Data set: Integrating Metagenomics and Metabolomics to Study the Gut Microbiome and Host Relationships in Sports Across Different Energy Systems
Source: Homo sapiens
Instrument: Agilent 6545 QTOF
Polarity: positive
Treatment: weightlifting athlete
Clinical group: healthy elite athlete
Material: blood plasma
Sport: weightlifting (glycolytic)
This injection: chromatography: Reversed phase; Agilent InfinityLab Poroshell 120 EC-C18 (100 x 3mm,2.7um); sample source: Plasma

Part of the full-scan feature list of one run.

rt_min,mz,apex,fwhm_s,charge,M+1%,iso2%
14.06,467.280,1.6e4,5,1,37,-
14.06,147.080,1.5e4,4,-,-,-
14.06,118.086,1.3e4,52,-,-,-
14.06,586.375,1.2e4,4,1,36,-
14.06,103.054,1.2e4,4,-,-,-
14.06,125.096,1.1e4,4,-,-,-
14.08,486.335,3.7e4,6,1,29,4
14.09,340.395,1.2e4,7,1,35,-
14.11,223.064,1.2e4,4,-,-,-
14.12,507.366,1.5e4,4,1,32,-
14.14,481.351,1.5e4,4,1,32,-
14.14,281.248,1.2e4,4,-,-,-
14.19,407.352,1.2e4,3,-,-,-
14.19,389.342,1.1e4,5,-,-,-
14.21,223.064,1.4e4,4,-,-,-
14.21,374.303,9.8e3,7,1,19,-
14.22,352.322,1.4e4,7,1,24,-
14.29,507.367,1.2e4,6,1,30,-
14.31,427.304,1.8e4,5,1,22,-
14.34,786.657,1.7e4,13,-,-,-
14.41,783.575,2.0e5,88,-,-,-
14.41,782.629,4.4e4,6,-,-,-
14.45,149.023,3.7e4,7,1,10,-
14.45,398.233,3.4e4,5,1,22,-
14.50,509.382,2.1e4,5,1,30,-
14.52,256.264,1.1e4,5,-,-,-
14.67,311.165,1.9e4,5,1,26,-
14.67,572.453,1.3e4,5,1,50,-
14.72,675.545,1.5e5,33,1,39,10
14.72,584.437,9.8e3,6,1,34,-
14.74,697.527,2.5e4,15,1,46,12
14.82,313.275,1.9e4,5,1,16,-
14.85,509.382,1.3e4,5,1,37,-
14.87,496.385,9.6e3,5,1,41,-
14.88,282.280,1.5e4,5,-,-,-
14.90,552.404,2.5e4,6,1,34,-
14.90,269.227,1.3e4,4,-,-,-
14.92,368.426,9.3e4,7,1,27,4
14.92,782.628,3.7e4,10,-,-,-
14.97,452.359,1.1e4,5,-,-,-
15.05,408.332,9.7e3,5,1,26,-
15.08,313.274,6.0e4,4,1,19,-
15.08,239.237,2.8e4,5,1,23,-
15.08,353.267,2.0e4,4,-,-,-
15.08,691.531,1.8e4,4,1,43,-
15.08,257.248,1.6e4,4,-,-,-
15.08,109.101,1.4e4,5,-,-,-
15.08,95.086,1.2e4,5,-,-,-
15.08,331.285,1.1e4,4,-,-,-
15.08,57.070,9.9e3,5,-,-,-
15.08,507.367,9.6e3,6,-,-,-
15.10,376.319,1.3e4,4,1,22,-
15.13,804.553,1.1e5,6,1,47,-
15.13,828.553,1.1e5,7,1,48,-
15.13,832.584,7.0e4,6,1,43,-
15.13,830.567,6.1e4,7,1,47,-
15.13,782.628,4.6e4,5,-,-,-
15.13,754.538,2.8e4,6,1,39,-
15.13,337.168,2.3e4,4,-,-,-
15.13,697.527,1.7e4,5,1,44,-
15.13,790.574,1.5e4,9,1,46,-
15.13,856.584,1.5e4,12,1,60,-
15.13,535.399,1.5e4,7,1,38,-
15.13,778.538,1.4e4,6,1,47,-
15.13,281.248,1.2e4,6,1,15,-
15.15,809.589,1.2e5,78,-,-,-
15.15,834.602,7.5e4,91,1,47,25
15.15,756.555,4.6e4,80,1,45,-
15.15,816.589,1.6e4,6,1,46,-
15.15,844.527,1.2e4,38,-,-,-
15.15,820.528,1.1e4,12,1,58,-
15.16,811.606,1.1e5,154,1,73,-
15.16,732.555,6.9e4,86,1,44,26
15.16,796.616,2.4e4,80,-,-,-
15.18,732.609,1.7e4,93,-,-,-
15.20,336.327,1.1e4,11,-,-,-
15.31,281.248,1.1e4,6,-,-,-
15.33,807.575,2.7e5,65,-,-,-
15.36,731.607,2.6e4,98,-,-,-
15.38,806.633,5.6e4,51,-,-,-
15.41,512.469,1.5e4,4,1,37,-
15.43,703.577,5.6e5,42,1,42,10
15.45,806.572,5.4e5,65,-,-,-
15.45,184.074,4.8e4,74,-,-,-
15.45,784.644,3.5e4,9,-,-,-
15.45,723.543,2.9e4,22,1,48,-
15.45,538.484,1.2e4,4,1,40,-
15.46,701.562,3.7e5,25,1,40,-
15.51,371.101,2.1e4,4,1,35,22
15.69,758.686,1.7e4,5,-,-,-
15.81,469.390,6.7e4,5,1,31,-
15.81,433.368,1.6e4,5,1,37,-
15.81,491.372,1.2e4,5,1,35,-
15.89,521.421,6.5e4,8,1,40,7
15.89,503.410,1.8e4,6,1,29,-
15.91,780.555,9.5e5,5,1,49,-
15.91,828.553,1.2e5,5,1,47,-
15.91,725.559,8.6e4,4,1,44,-
15.91,804.554,5.6e4,5,1,47,-
15.91,807.633,3.3e4,4,-,-,-
